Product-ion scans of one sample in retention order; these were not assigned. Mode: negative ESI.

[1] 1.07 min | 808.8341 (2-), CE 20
944.8045 / 1; 928.8331 / 1; 876.8194 / 2; 860.8455 / 2; 808.8319 / 3; 792.8578 / 4; 740.8449 / 3; 724.8711 / 5
672.8577 / 3; 656.8839 / 8; 604.8704 / 5; 589.9000 / 1; 588.8965 / 20; 536.8829 / 9; 521.9123 / 2; 520.9088 / 46
468.8957 / 9; 453.9252 / 3; 452.9218 / 82; 400.9084 / 8; 385.9375 / 3; 384.9342 / 100; 332.9211 / 2; 317.9509 / 2
316.9472 / 68; 248.9598 / 45; 180.9726 / 6; 112.9852 / 14

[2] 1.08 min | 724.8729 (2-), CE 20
792.8574 / 2; 724.8699 / 3; 656.8829 / 5; 588.8956 / 10; 520.9084 / 24; 453.9249 / 1; 452.9213 / 55; 385.9369 / 1
384.9337 / 67; 317.9503 / 2; 316.9469 / 100; 248.9596 / 42; 180.9725 / 7; 112.9852 / 12

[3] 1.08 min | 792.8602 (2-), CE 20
928.8308 / 2; 860.8442 / 4; 792.8571 / 7; 724.8704 / 8; 657.8860 / 1; 656.8834 / 10; 589.8995 / 2; 588.8959 / 22
521.9119 / 2; 520.9084 / 50; 453.9253 / 2; 452.9215 / 72; 385.9373 / 3; 384.9340 / 100; 317.9505 / 1; 316.9471 / 55
248.9597 / 39; 180.9726 / 5; 112.9852 / 12

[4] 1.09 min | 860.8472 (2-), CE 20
1132.7935 / 1; 1064.8055 / 3; 996.8184 / 5; 928.8311 / 8; 860.8444 / 10; 792.8572 / 12; 724.8705 / 12; 656.8832 / 17
589.9001 / 1; 588.8958 / 43; 521.9116 / 1; 520.9084 / 69; 453.9250 / 1; 452.9214 / 100; 384.9338 / 56; 316.9469 / 57
248.9596 / 29; 180.9725 / 6; 112.9851 / 13

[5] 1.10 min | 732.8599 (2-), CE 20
860.8428 / 4; 808.8292 / 6; 792.8564 / 9; 740.8434 / 6; 725.8716 / 2; 724.8693 / 18; 672.8566 / 5; 657.8851 / 2
656.8820 / 29; 604.8693 / 9; 589.8992 / 4; 588.8953 / 52; 536.8820 / 6; 521.9106 / 4; 520.9080 / 58; 512.8759 / 3
468.8953 / 5; 453.9249 / 4; 452.9213 / 61; 444.8900 / 6; 400.9073 / 2; 385.9369 / 4; 384.9335 / 63; 376.9022 / 9
374.9040 / 2; 317.9500 / 4; 316.9470 / 91; 308.9153 / 10; 306.9182 / 3; 249.9628 / 4; 248.9596 / 100; 240.9282 / 2
180.9724 / 21; 149.6255 / 3; 149.6157 / 3; 112.9852 / 65

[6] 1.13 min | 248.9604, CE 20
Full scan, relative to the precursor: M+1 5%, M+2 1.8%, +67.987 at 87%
112.9853 / 100; 96.9693 / 2; 44.9979 / 33

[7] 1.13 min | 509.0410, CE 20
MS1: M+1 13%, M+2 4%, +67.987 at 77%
441.0524 / 2; 394.8213 / 6; 373.0649 / 6; 372.8392 / 1; 326.8346 / 2; 306.0810 / 6; 305.0779 / 100; 304.8526 / 2
288.8578 / 2; 248.9597 / 3; 237.0908 / 18; 220.8705 / 2; 181.9656 / 1; 180.9726 / 5; 112.9853 / 34; 104.9536 / 1
102.9565 / 3; 94.9248 / 2; 92.9277 / 1

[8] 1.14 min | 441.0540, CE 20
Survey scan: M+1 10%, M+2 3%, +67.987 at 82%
373.0662 / 1; 357.0492 / 1; 326.8349 / 3; 306.0811 / 4; 305.0781 / 100; 304.8526 / 12; 295.0496 / 1; 246.8940 / 2
244.8967 / 2; 238.0937 / 3; 237.0907 / 91; 236.8652 / 6; 220.8707 / 2; 181.9654 / 6; 180.9726 / 2; 124.0070 / 2
112.9852 / 22; 104.9534 / 1; 102.9564 / 3; 94.9247 / 6; 92.9276 / 4

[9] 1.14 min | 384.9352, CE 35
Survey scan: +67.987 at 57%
358.1484 / 1; 319.1387 / 1; 287.9864 / 2; 244.1859 / 1; 239.0867 / 2; 238.0941 / 24; 237.0909 / 64; 198.9168 / 1
168.0276 / 3; 152.8832 / 3; 150.8860 / 3; 146.0455 / 17; 145.0614 / 4; 128.0349 / 3; 126.0028 / 2; 125.0104 / 5
125.0061 / 1; 124.0069 / 100; 102.0559 / 2; 96.9692 / 5; 96.9218 / 2; 94.9247 / 14; 92.9277 / 27; 79.9570 / 4
78.9587 / 10; 59.9762 / 1

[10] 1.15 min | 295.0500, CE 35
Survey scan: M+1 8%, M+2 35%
238.0940 / 1; 237.0909 / 100; 106.9805 / 1; 94.9247 / 6; 92.9277 / 3; 79.9570 / 4

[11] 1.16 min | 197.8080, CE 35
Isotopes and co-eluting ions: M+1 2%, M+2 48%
197.8078 / 3; 162.8388 / 100; 160.8419 / 38; 124.0071 / 1; 78.9588 / 1

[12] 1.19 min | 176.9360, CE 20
176.9356 / 5; 158.9251 / 7; 78.9588 / 100; 78.9187 / 7

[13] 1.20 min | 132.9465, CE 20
96.9693 / 100; 78.9588 / 16

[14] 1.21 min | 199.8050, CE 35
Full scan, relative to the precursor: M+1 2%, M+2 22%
199.8048 / 4; 164.8358 / 85; 162.8389 / 100; 78.9588 / 1

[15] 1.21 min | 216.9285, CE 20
198.9174 / 2; 96.9693 / 100; 96.9219 / 2; 78.9587 / 25

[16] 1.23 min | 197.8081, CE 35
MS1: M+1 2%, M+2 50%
197.8078 / 3; 162.8388 / 100; 160.8419 / 39

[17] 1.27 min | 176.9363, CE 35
158.9250 / 3; 116.9281 / 1; 78.9587 / 100; 78.9186 / 2

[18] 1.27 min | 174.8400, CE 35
174.8390 / 40; 152.9692 / 6; 116.9281 / 100; 99.9254 / 7; 98.0886 / 5; 96.9696 / 5; 94.1221 / 6; 78.9587 / 19

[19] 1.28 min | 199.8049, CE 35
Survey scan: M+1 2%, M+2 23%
199.8048 / 4; 164.8358 / 89; 162.8389 / 100

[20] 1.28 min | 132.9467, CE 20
96.9693 / 100; 78.9588 / 16

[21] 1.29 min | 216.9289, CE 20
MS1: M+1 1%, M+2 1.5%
198.9174 / 2; 96.9693 / 100; 96.9218 / 3; 78.9587 / 24

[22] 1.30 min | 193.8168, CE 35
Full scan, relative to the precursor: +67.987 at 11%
193.8154 / 2; 158.8464 / 100; 78.9588 / 1

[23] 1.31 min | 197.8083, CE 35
197.8078 / 3; 162.8388 / 100; 160.8419 / 37

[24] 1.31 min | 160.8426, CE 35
160.8417 / 100; 115.8838 / 9; 92.9277 / 20; 89.0241 / 24; 62.8868 / 10

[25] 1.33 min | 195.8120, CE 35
195.8107 / 2; 160.8418 / 100; 158.8465 / 2; 96.9693 / 1

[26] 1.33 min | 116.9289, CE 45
116.9281 / 6; 99.9254 / 100

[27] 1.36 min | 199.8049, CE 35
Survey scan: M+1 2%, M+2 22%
199.8048 / 4; 164.8358 / 84; 162.8389 / 100

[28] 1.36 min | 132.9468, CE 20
96.9693 / 100; 78.9588 / 16

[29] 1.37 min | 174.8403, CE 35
174.8394 / 5; 171.0414 / 2; 165.0640 / 1; 129.8694 / 2; 116.9281 / 100; 99.9254 / 9; 99.0413 / 2; 78.9588 / 4
48.9446 / 2

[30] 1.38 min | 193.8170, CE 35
193.8151 / 2; 158.8464 / 100; 78.9589 / 2

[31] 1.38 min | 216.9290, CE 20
198.9173 / 2; 127.8698 / 3; 125.8727 / 1; 96.9692 / 100; 96.9218 / 5; 78.9587 / 25

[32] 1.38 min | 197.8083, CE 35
197.8077 / 3; 162.8388 / 100; 160.8419 / 38

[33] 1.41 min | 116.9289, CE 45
116.9281 / 6; 99.9254 / 100

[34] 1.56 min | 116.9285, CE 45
116.9282 / 6; 99.9255 / 100

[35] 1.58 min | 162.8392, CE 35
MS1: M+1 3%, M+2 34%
162.8386 / 100; 131.8740 / 18; 119.0766 / 16; 118.9923 / 28; 116.9284 / 30; 94.9247 / 19; 47.9269 / 15; 44.9978 / 46

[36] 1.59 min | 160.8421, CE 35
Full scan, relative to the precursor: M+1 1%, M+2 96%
160.8418 / 100; 119.8642 / 22; 116.9281 / 51; 104.9858 / 45; 92.9278 / 20; 89.9848 / 25; 89.0241 / 52; 85.0293 / 19
73.0293 / 26; 70.9935 / 18; 59.0136 / 28; 57.9822 / 18; 53.9573 / 20; 44.9979 / 36

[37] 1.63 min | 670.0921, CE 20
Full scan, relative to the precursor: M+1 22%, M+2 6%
346.0550 / 15; 324.0310 / 2; 323.0278 / 100

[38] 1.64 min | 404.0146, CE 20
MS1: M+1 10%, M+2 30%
404.0136 / 14; 392.7589 / 1; 368.0370 / 7; 347.0569 / 3; 346.0550 / 100; 241.9890 / 1; 211.0006 / 4; 195.0012 / 1
136.9173 / 2; 134.0468 / 3; 96.9693 / 2; 78.9587 / 10; 56.9654 / 1

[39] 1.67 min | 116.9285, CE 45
116.9282 / 6; 99.9254 / 100

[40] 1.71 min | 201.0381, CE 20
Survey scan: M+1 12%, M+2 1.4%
89.0241 / 100; 43.0186 / 1

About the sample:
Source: Homo sapiens
Instrument: Thermo Orbitrap Fusion Lumos Tribrid
Preparation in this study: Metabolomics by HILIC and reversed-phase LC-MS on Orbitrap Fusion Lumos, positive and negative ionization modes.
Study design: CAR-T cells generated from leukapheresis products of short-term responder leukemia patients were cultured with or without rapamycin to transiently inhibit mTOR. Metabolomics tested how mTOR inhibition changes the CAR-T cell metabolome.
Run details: method: reversed-phase negative mode; treatment: untreated control; material: CAR-T cells; health: leukemia, short-term responder to CD19 CAR T therapy
Data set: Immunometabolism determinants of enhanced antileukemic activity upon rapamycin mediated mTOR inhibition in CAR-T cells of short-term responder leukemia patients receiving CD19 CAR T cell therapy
